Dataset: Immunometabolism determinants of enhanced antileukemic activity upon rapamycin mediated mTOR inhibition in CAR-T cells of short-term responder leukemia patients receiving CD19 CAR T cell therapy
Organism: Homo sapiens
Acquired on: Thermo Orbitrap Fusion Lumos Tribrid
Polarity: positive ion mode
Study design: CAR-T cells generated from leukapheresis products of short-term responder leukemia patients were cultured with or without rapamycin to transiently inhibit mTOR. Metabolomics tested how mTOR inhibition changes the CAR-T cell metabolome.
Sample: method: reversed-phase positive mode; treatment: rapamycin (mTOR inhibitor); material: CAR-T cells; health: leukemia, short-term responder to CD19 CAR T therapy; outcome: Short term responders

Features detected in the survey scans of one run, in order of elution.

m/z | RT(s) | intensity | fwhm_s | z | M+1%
427.2690 | 876 | 5.7e5 | 30 | - | -
320.1706 | 876 | 4.8e5 | 11 | - | -
429.2101 | 876 | 4.3e5 | 18 | - | -
523.2892 | 876 | 4.2e5 | 11 | - | -
107.0855 | 876 | 3.3e5 | 9 | - | -
557.2933 | 877 | 4.9e5 | 10 | - | -
486.3790 | 877 | 4.7e5 | 29 | - | -
145.1011 | 877 | 3.8e5 | 10 | - | -
419.3147 | 877 | 5.6e5 | 19 | - | -
287.1484 | 877 | 4.2e5 | 14 | - | -
405.2988 | 877 | 3.7e5 | 4 | - | -
197.1536 | 877 | 3.3e5 | 5 | - | -
787.6039 | 878 | 1.2e6 | 64 | - | -
813.6193 | 878 | 8.9e5 | 14 | - | -
171.1492 | 878 | 5.2e5 | 22 | - | -
467.3007 | 878 | 5.1e5 | 12 | - | -
570.3545 | 878 | 5.0e5 | 3 | - | -
271.1904 | 878 | 4.7e5 | 9 | - | -
163.1481 | 878 | 3.7e5 | 11 | - | -
263.1640 | 878 | 3.4e5 | 3 | - | -
169.9773 | 878 | 3.4e5 | 5 | - | -
549.4162 | 879 | 1.1e6 | 11 | 2 | 63
787.6687 | 879 | 6.5e5 | 56 | - | -
471.2580 | 879 | 4.1e5 | 10 | - | -
200.2009 | 879 | 3.1e5 | 4 | - | -
283.2632 | 879 | 9.0e5 | 7 | - | -
389.3051 | 879 | 6.6e5 | 5 | - | -
425.3264 | 879 | 5.5e5 | 9 | - | -
179.1431 | 879 | 5.0e5 | 16 | - | -
483.2947 | 879 | 4.8e5 | 85 | - | -
453.2475 | 879 | 4.5e5 | 118 | - | -
180.1020 | 879 | 3.5e5 | 10 | - | -
489.2309 | 879 | 3.3e5 | 2 | - | -
359.1679 | 879 | 3.2e5 | 13 | - | -
811.6036 | 880 | 6.5e5 | 74 | - | -
388.2694 | 880 | 5.3e5 | 48 | - | -
411.2744 | 880 | 4.7e5 | 18 | - | -
143.9589 | 880 | 4.3e5 | 8 | - | -
512.3069 | 880 | 3.4e5 | 5 | - | -
527.4030 | 880 | 6.7e5 | 8 | 2 | 93
532.3058 | 880 | 6.3e5 | 5 | - | -
443.2633 | 880 | 4.9e5 | 94 | - | -
466.3015 | 880 | 4.4e5 | 3 | - | -
488.3581 | 880 | 3.6e5 | 3 | - | -
701.5593 | 880 | 3.6e5 | 6 | - | -
343.2854 | 880 | 3.2e5 | 5 | - | -
786.6003 | 881 | 2.1e6 | 77 | - | -
391.2832 | 881 | 8.1e5 | 11 | - | -
365.3049 | 881 | 7.6e5 | 22 | - | -
555.2778 | 881 | 5.4e5 | 24 | - | -
423.1994 | 881 | 5.2e5 | 5 | - | -
435.3096 | 881 | 4.8e5 | 18 | - | -
256.1544 | 881 | 4.2e5 | 17 | - | -
194.1176 | 881 | 3.8e5 | 35 | - | -
511.2514 | 881 | 3.7e5 | 9 | - | -
369.2999 | 881 | 1.0e6 | 6 | - | -
351.2894 | 881 | 6.0e5 | 19 | - | -
533.2568 | 881 | 4.7e5 | 41 | - | -
333.2791 | 881 | 4.7e5 | 5 | - | -
330.1606 | 881 | 4.7e5 | 121 | - | -
481.2793 | 881 | 4.5e5 | 9 | - | -
468.2806 | 881 | 3.9e5 | 9 | - | -
535.2721 | 881 | 3.9e5 | 7 | - | -
649.4008 | 881 | 3.7e5 | 3 | - | -
286.1651 | 881 | 3.6e5 | 3 | - | -
522.2904 | 881 | 3.6e5 | 4 | - | -
702.2132 | 881 | 3.3e5 | 8 | - | -
1072.3070 | 881 | 3.3e5 | 8 | - | -
194.0093 | 882 | 1.4e6 | 4 | - | -
395.2772 | 882 | 1.4e6 | 4 | - | -
390.3215 | 882 | 5.0e5 | 2 | - | -
464.2489 | 882 | 4.6e5 | 5 | - | -
371.1680 | 882 | 4.4e5 | 9 | - | -
518.3323 | 882 | 3.9e5 | 4 | - | -
475.3406 | 882 | 3.7e5 | 5 | - | -
470.2597 | 882 | 3.7e5 | 6 | - | -
276.1805 | 882 | 3.3e5 | 6 | - | -
122.0985 | 883 | 5.4e5 | 6 | - | -
338.2175 | 883 | 4.6e5 | 43 | - | -
544.4207 | 883 | 4.1e5 | 4 | - | -
493.3512 | 883 | 3.9e5 | 5 | - | -
424.2543 | 883 | 3.5e5 | 5 | - | -
377.3050 | 883 | 6.2e5 | 32 | - | -
101.5087 | 883 | 5.5e5 | 23 | - | -
165.1274 | 883 | 4.3e5 | 7 | - | -
414.3217 | 883 | 4.2e5 | 5 | - | -
307.1527 | 883 | 4.1e5 | 16 | - | -
327.2168 | 883 | 4.1e5 | 4 | - | -
482.2961 | 883 | 4.1e5 | 17 | - | -
530.4053 | 883 | 4.0e5 | 6 | - | -
432.2956 | 883 | 4.0e5 | 22 | - | -
393.2999 | 884 | 7.1e5 | 26 | - | -
854.5824 | 884 | 6.1e5 | 3 | - | -
369.1249 | 884 | 5.6e5 | 4 | - | -
465.2845 | 884 | 4.5e5 | 7 | - | -
258.1699 | 884 | 4.4e5 | 10 | - | -
488.3583 | 884 | 4.2e5 | 9 | - | -
480.2803 | 884 | 3.8e5 | 13 | - | -
495.2967 | 884 | 3.8e5 | 8 | - | -
339.2168 | 884 | 3.8e5 | 7 | - | -
197.1537 | 884 | 3.6e5 | 3 | - | -
812.6157 | 884 | 1.4e6 | 75 | - | -
730.5383 | 884 | 9.8e5 | 74 | 1 | 55
810.5575 | 884 | 6.7e5 | 5 | - | -
122.1010 | 884 | 5.7e5 | 13 | - | -
455.2642 | 884 | 4.6e5 | 88 | - | -
531.2778 | 884 | 4.5e5 | 23 | - | -
111.0440 | 884 | 4.3e5 | 18 | - | -
226.1592 | 885 | 8.9e5 | 3 | - | -
814.6873 | 885 | 7.7e5 | 58 | - | -
284.9109 | 885 | 7.2e5 | 43 | - | -
155.0703 | 885 | 4.0e5 | 5 | - | -
287.1486 | 885 | 3.8e5 | 3 | - | -
281.2475 | 886 | 7.7e5 | 16 | - | -
319.1941 | 886 | 4.3e5 | 7 | - | -
370.3314 | 886 | 6.7e5 | 8 | - | -
428.3370 | 886 | 4.7e5 | 13 | - | -
453.3576 | 886 | 4.6e5 | 8 | - | -
488.3945 | 886 | 4.5e5 | 7 | - | -
363.2182 | 886 | 4.2e5 | 6 | - | -
497.2355 | 886 | 3.8e5 | 2 | - | -
766.5318 | 887 | 9.7e5 | 6 | - | -
207.0175 | 887 | 5.3e5 | 40 | - | -
530.3246 | 887 | 5.1e5 | 4 | - | -
478.2646 | 887 | 4.9e5 | 8 | - | -
453.2099 | 887 | 4.5e5 | 11 | - | -
363.2895 | 887 | 4.5e5 | 12 | - | -
367.3206 | 887 | 4.3e5 | 4 | - | -
265.1798 | 887 | 3.3e5 | 6 | - | -
722.5052 | 887 | 1.1e6 | 5 | - | -
505.3897 | 887 | 6.1e5 | 9 | - | -
151.1481 | 887 | 4.8e5 | 26 | - | -
320.1704 | 887 | 4.4e5 | 8 | - | -
323.2946 | 887 | 4.0e5 | 10 | - | -
756.5540 | 888 | 1.3e6 | 78 | - | -
678.4785 | 888 | 1.1e6 | 5 | 1 | 43
111.5218 | 888 | 8.3e5 | 12 | - | -
534.3275 | 888 | 5.8e5 | 13 | - | -
491.3738 | 888 | 4.8e5 | 5 | - | -
233.1539 | 888 | 4.4e5 | 6 | - | -
508.3115 | 888 | 4.2e5 | 8 | - | -
394.2064 | 888 | 3.9e5 | 4 | - | -
143.9589 | 888 | 3.9e5 | 10 | - | -
372.2378 | 888 | 3.9e5 | 4 | - | -
107.0855 | 888 | 3.0e5 | 5 | - | -
383.1678 | 889 | 5.5e5 | 29 | - | -
377.2673 | 889 | 4.5e5 | 8 | - | -
339.2167 | 889 | 4.2e5 | 3 | - | -
169.1223 | 889 | 5.5e5 | 68 | - | -
137.1325 | 889 | 5.4e5 | 40 | - | -
474.2697 | 889 | 4.7e5 | 15 | - | -
335.2580 | 889 | 3.9e5 | 8 | - | -
158.1539 | 889 | 3.8e5 | 6 | - | -
145.1011 | 889 | 3.8e5 | 6 | - | -
634.4527 | 890 | 9.5e5 | 6 | - | -
430.3528 | 890 | 7.0e5 | 13 | - | -
770.5614 | 890 | 6.3e5 | 31 | - | -
805.5541 | 890 | 4.7e5 | 9 | - | -
343.2112 | 890 | 4.4e5 | 11 | - | -
666.4638 | 890 | 4.0e5 | 4 | - | -
407.2437 | 890 | 3.4e5 | 7 | - | -
590.4266 | 890 | 1.1e6 | 5 | 1 | 39
122.0998 | 890 | 7.3e5 | 8 | - | -
167.0702 | 890 | 6.3e5 | 52 | - | -
628.1949 | 890 | 4.5e5 | 7 | - | -
196.0055 | 890 | 4.3e5 | 22 | - | -
253.2163 | 890 | 4.2e5 | 5 | - | -
444.3323 | 890 | 3.8e5 | 7 | - | -
411.2747 | 890 | 3.6e5 | 8 | - | -
356.3160 | 891 | 1.5e6 | 3 | - | -
384.3473 | 891 | 1.4e6 | 6 | - | -
361.2719 | 891 | 5.7e5 | 5 | - | -
544.4210 | 891 | 3.7e5 | 4 | - | -
321.2790 | 891 | 2.0e6 | 6 | 1 | 24
539.1289 | 891 | 9.9e5 | 5 | - | -
546.4003 | 891 | 9.2e5 | 8 | - | -
153.0546 | 891 | 5.6e5 | 51 | - | -
435.3093 | 891 | 4.9e5 | 4 | - | -
511.2517 | 891 | 4.5e5 | 11 | - | -
376.1965 | 891 | 4.2e5 | 15 | - | -
152.1070 | 891 | 4.1e5 | 10 | - | -
307.1533 | 891 | 3.6e5 | 4 | - | -
199.0965 | 891 | 2.9e5 | 6 | - | -
502.3741 | 892 | 8.9e5 | 13 | - | -
412.3424 | 892 | 4.5e5 | 9 | - | -
520.3120 | 892 | 4.0e5 | 11 | - | -
495.2579 | 892 | 4.0e5 | 9 | - | -
276.1805 | 892 | 3.7e5 | 5 | - | -
679.4479 | 893 | 1.3e6 | 18 | 1 | 43
368.3159 | 893 | 9.6e5 | 5 | - | -
424.2545 | 893 | 5.2e5 | 9 | - | -
573.2885 | 893 | 4.7e5 | 4 | - | -
496.3117 | 893 | 4.2e5 | 6 | - | -
414.3217 | 893 | 6.5e5 | 8 | - | -
421.2607 | 893 | 4.3e5 | 14 | - | -
449.3250 | 893 | 4.2e5 | 5 | - | -
808.5836 | 894 | 2.1e6 | 92 | - | -
804.5513 | 894 | 8.9e5 | 50 | - | -
750.5429 | 894 | 8.0e5 | 42 | - | -
572.3354 | 894 | 6.7e5 | 7 | - | -
627.5349 | 894 | 6.7e5 | 41 | - | -
458.3479 | 894 | 6.5e5 | 13 | - | -
413.1785 | 894 | 4.7e5 | 30 | - | -
318.2274 | 894 | 4.7e5 | 10 | - | -
217.1048 | 894 | 4.4e5 | 9 | - | -
423.1993 | 894 | 4.4e5 | 9 | - | -
456.2806 | 894 | 3.5e5 | 3 | - | -
491.3729 | 894 | 3.3e5 | 5 | - | -
810.5992 | 894 | 1.4e6 | 83 | - | -
147.1168 | 894 | 7.2e5 | 83 | - | -
265.2162 | 894 | 5.5e5 | 16 | - | -
277.1796 | 894 | 5.2e5 | 24 | - | -
439.2699 | 894 | 5.1e5 | 39 | - | -
137.0597 | 894 | 4.7e5 | 18 | - | -
383.3161 | 894 | 3.8e5 | 5 | - | -
526.4104 | 894 | 3.8e5 | 3 | - | -
525.3051 | 894 | 3.7e5 | 4 | - | -
361.3099 | 894 | 3.7e5 | 4 | - | -
533.2565 | 894 | 3.6e5 | 5 | - | -
403.2326 | 895 | 1.1e6 | 5 | - | -
696.4747 | 895 | 5.5e5 | 15 | - | -
371.2056 | 895 | 5.2e5 | 47 | - | -
437.2151 | 895 | 4.4e5 | 22 | - | -
593.4431 | 895 | 3.5e5 | 4 | - | -
347.2945 | 895 | 3.5e5 | 6 | - | -
122.0997 | 896 | 1.3e6 | 5 | - | -
732.5476 | 896 | 1.2e6 | 6 | 1 | 55
223.0638 | 896 | 1.0e6 | 9 | - | -
776.5610 | 896 | 9.4e5 | 25 | - | -
558.3189 | 896 | 8.2e5 | 4 | - | -
299.0620 | 896 | 8.0e5 | 8 | - | -
223.9886 | 896 | 7.9e5 | 138 | - | -
248.0590 | 896 | 6.0e5 | 9 | - | -
751.5458 | 896 | 4.8e5 | 19 | - | -
100.0133 | 896 | 4.5e5 | 3 | - | -
463.3410 | 896 | 3.8e5 | 6 | - | -
524.3063 | 896 | 3.8e5 | 6 | - | -
285.1322 | 896 | 3.7e5 | 9 | - | -
483.2954 | 896 | 3.6e5 | 8 | - | -
815.6961 | 896 | 3.1e5 | 5 | - | -
521.1181 | 897 | 1.8e6 | 4 | 1 | 45
556.1553 | 897 | 1.2e6 | 4 | 1 | 46
557.2934 | 897 | 6.7e5 | 21 | - | -
726.5439 | 897 | 5.9e5 | 33 | - | -
470.2596 | 897 | 5.4e5 | 6 | - | -
302.1599 | 897 | 5.0e5 | 19 | - | -
366.2122 | 897 | 4.3e5 | 5 | - | -
437.2550 | 897 | 4.2e5 | 22 | - | -
355.0700 | 897 | 1.7e6 | 9 | 1 | 32
205.1223 | 897 | 6.0e5 | 66 | - | -
554.1757 | 897 | 3.7e5 | 3 | - | -
465.2473 | 897 | 3.3e5 | 4 | - | -
688.5209 | 898 | 1.9e6 | 5 | 1 | 31
493.3511 | 898 | 5.5e5 | 6 | - | -
453.2099 | 898 | 5.4e5 | 13 | - | -
336.2381 | 898 | 4.0e5 | 3 | - | -
468.2809 | 898 | 3.7e5 | 10 | - | -
809.5877 | 898 | 1.1e6 | 74 | - | -
407.3157 | 898 | 5.3e5 | 9 | - | -
453.3578 | 898 | 5.0e5 | 13 | - | -
423.2753 | 898 | 4.8e5 | 11 | - | -
402.2851 | 898 | 4.4e5 | 8 | - | -
477.3562 | 898 | 4.2e5 | 18 | - | -
706.4525 | 899 | 9.5e5 | 3 | - | -
486.3791 | 899 | 6.4e5 | 6 | - | -
357.1524 | 899 | 5.0e5 | 9 | - | -
470.3838 | 900 | 8.8e5 | 9 | - | -
477.3356 | 900 | 7.6e5 | 3 | - | -
315.1802 | 900 | 5.9e5 | 48 | - | -
309.1313 | 900 | 5.8e5 | 104 | - | -
475.3403 | 900 | 5.6e5 | 7 | - | -
309.2792 | 900 | 5.4e5 | 13 | - | -
541.2994 | 900 | 5.0e5 | 8 | - | -
511.2512 | 900 | 4.6e5 | 2 | - | -
363.2198 | 900 | 3.9e5 | 3 | - | -
486.4150 | 900 | 5.5e5 | 5 | - | -
455.2643 | 900 | 5.5e5 | 10 | - | -
269.2113 | 900 | 5.2e5 | 11 | - | -
327.2167 | 900 | 5.1e5 | 12 | - | -
258.1701 | 900 | 4.9e5 | 5 | - | -
443.2633 | 900 | 4.6e5 | 9 | - | -
430.2800 | 900 | 4.5e5 | 5 | - | -
427.2691 | 900 | 4.3e5 | 7 | - | -
508.3046 | 901 | 1.2e6 | 5 | - | -
367.2843 | 901 | 6.5e5 | 7 | - | -
464.2489 | 901 | 5.2e5 | 9 | - | -
363.3254 | 901 | 4.9e5 | 9 | - | -
399.2377 | 901 | 4.8e5 | 8 | - | -
573.2887 | 901 | 4.8e5 | 5 | - | -
111.0440 | 901 | 3.9e5 | 8 | - | -
413.2157 | 901 | 7.0e5 | 36 | - | -
299.1487 | 901 | 6.0e5 | 83 | - | -
453.2479 | 901 | 5.3e5 | 18 | - | -
430.2438 | 901 | 5.0e5 | 12 | - | -
516.4257 | 901 | 5.0e5 | 6 | - | -
492.3171 | 901 | 4.1e5 | 8 | - | -
221.1171 | 902 | 7.5e5 | 8 | - | -
421.3306 | 902 | 6.1e5 | 11 | - | -
395.3157 | 902 | 6.1e5 | 47 | - | -
472.3633 | 902 | 5.5e5 | 31 | - | -
339.1417 | 902 | 5.4e5 | 18 | - | -
504.3179 | 902 | 5.0e5 | 7 | - | -
211.0965 | 902 | 4.0e5 | 5 | - | -
421.2620 | 902 | 3.8e5 | 6 | - | -
338.2175 | 903 | 7.3e5 | 14 | - | -
442.3894 | 903 | 7.0e5 | 13 | - | -
239.1490 | 903 | 6.3e5 | 10 | - | -
158.1539 | 903 | 5.4e5 | 10 | - | -
481.2792 | 903 | 4.9e5 | 19 | - | -
313.2374 | 903 | 4.3e5 | 9 | - | -
325.2739 | 903 | 4.0e5 | 5 | - | -
395.1679 | 903 | 3.7e5 | 3 | - | -
429.3189 | 903 | 6.2e5 | 4 | - | -
287.1488 | 903 | 5.5e5 | 15 | - | -
529.2621 | 903 | 5.3e5 | 90 | - | -
401.1787 | 903 | 5.0e5 | 7 | - | -
137.0597 | 903 | 4.7e5 | 9 | - | -
575.3036 | 903 | 4.5e5 | 15 | - | -
397.3314 | 904 | 1.8e6 | 11 | - | -
649.4014 | 904 | 1.2e6 | 14 | - | -
414.3581 | 904 | 8.6e5 | 11 | - | -
336.3111 | 904 | 8.5e5 | 5 | - | -
363.3106 | 904 | 8.4e5 | 4 | - | -
364.1967 | 904 | 6.2e5 | 51 | - | -
179.1431 | 904 | 5.1e5 | 17 | - | -
512.3063 | 904 | 4.8e5 | 5 | - | -
427.1943 | 904 | 4.8e5 | 28 | - | -
323.2583 | 904 | 4.6e5 | 7 | - | -
445.2412 | 904 | 4.3e5 | 11 | - | -
417.2100 | 904 | 4.2e5 | 24 | - | -
100.0139 | 904 | 4.2e5 | 11 | - | -
530.3479 | 904 | 1.5e6 | 4 | 1 | 50
654.3325 | 904 | 1.5e6 | 4 | 1 | 34
508.2753 | 904 | 7.6e5 | 5 | - | -
337.2021 | 904 | 6.6e5 | 14 | - | -
286.1650 | 904 | 6.0e5 | 34 | - | -
271.1903 | 904 | 4.5e5 | 5 | - | -
671.3597 | 905 | 1.0e6 | 4 | - | -
323.2947 | 905 | 8.0e5 | 11 | - | -
419.3145 | 905 | 8.0e5 | 22 | - | -
435.3469 | 905 | 6.1e5 | 19 | - | -
481.2411 | 905 | 5.5e5 | 36 | - | -
277.1797 | 905 | 5.3e5 | 5 | - | -
197.1536 | 905 | 4.9e5 | 19 | - | -
169.1223 | 905 | 4.6e5 | 8 | - | -
536.3434 | 905 | 4.0e5 | 6 | - | -
243.1228 | 906 | 6.5e5 | 60 | - | -
295.1156 | 906 | 6.1e5 | 10 | - | -
244.1545 | 906 | 6.1e5 | 45 | - | -
474.2698 | 906 | 5.7e5 | 17 | - | -
451.3425 | 906 | 5.1e5 | 9 | - | -
777.2334 | 906 | 4.8e5 | 4 | - | -
194.1175 | 906 | 4.8e5 | 7 | - | -
549.5244 | 906 | 4.1e5 | 12 | - | -
522.2915 | 906 | 4.0e5 | 6 | - | -
465.2853 | 906 | 4.0e5 | 6 | - | -
154.0863 | 906 | 3.9e5 | 4 | - | -
367.3206 | 906 | 7.6e5 | 6 | - | -
149.6223 | 906 | 6.8e5 | 3 | - | -
650.4062 | 906 | 6.3e5 | 15 | - | -
518.3328 | 906 | 5.4e5 | 8 | - | -
486.4153 | 906 | 4.2e5 | 4 | - | -
332.2432 | 906 | 3.5e5 | 8 | - | -
690.4574 | 907 | 1.0e6 | 2 | - | -
111.5218 | 907 | 9.7e5 | 30 | - | -
409.3316 | 907 | 7.5e5 | 17 | - | -
400.3421 | 907 | 5.9e5 | 9 | - | -
456.3685 | 907 | 5.7e5 | 8 | - | -
361.3103 | 907 | 5.1e5 | 11 | - | -
405.3364 | 907 | 4.8e5 | 23 | - | -
544.4212 | 907 | 3.7e5 | 6 | - | -
251.0469 | 907 | 9.2e5 | 4 | - | -
530.4051 | 907 | 4.7e5 | 4 | - | -
293.2113 | 907 | 4.6e5 | 5 | - | -
506.3319 | 907 | 4.3e5 | 14 | - | -
242.2480 | 908 | 5.3e5 | 3 | - | -
138.9953 | 908 | 5.3e5 | 60 | - | -
351.3259 | 909 | 1.6e6 | 6 | - | -
423.3472 | 909 | 1.0e6 | 6 | - | -
757.5574 | 909 | 8.2e5 | 60 | - | -
309.2791 | 909 | 7.5e5 | 13 | - | -
428.3373 | 909 | 7.3e5 | 28 | - | -
335.2215 | 909 | 5.2e5 | 5 | - | -
689.5605 | 909 | 4.6e5 | 6 | - | -
511.2519 | 909 | 4.4e5 | 4 | - | -
832.5833 | 909 | 3.8e5 | 6 | - | -
336.3262 | 909 | 1.4e6 | 5 | - | -
333.3154 | 909 | 7.7e5 | 5 | - | -
776.2323 | 909 | 7.2e5 | 23 | - | -
440.3736 | 909 | 7.1e5 | 18 | - | -
427.2693 | 909 | 5.1e5 | 20 | - | -
299.1856 | 909 | 5.1e5 | 5 | - | -
221.1538 | 909 | 5.1e5 | 27 | - | -
314.1964 | 909 | 4.6e5 | 13 | - | -
467.3011 | 909 | 4.4e5 | 7 | - | -
407.2800 | 909 | 3.9e5 | 5 | - | -
409.2592 | 910 | 7.2e5 | 51 | - | -
161.0961 | 910 | 5.8e5 | 66 | - | -
137.1325 | 910 | 5.6e5 | 15 | - | -
355.2844 | 910 | 4.8e5 | 8 | - | -
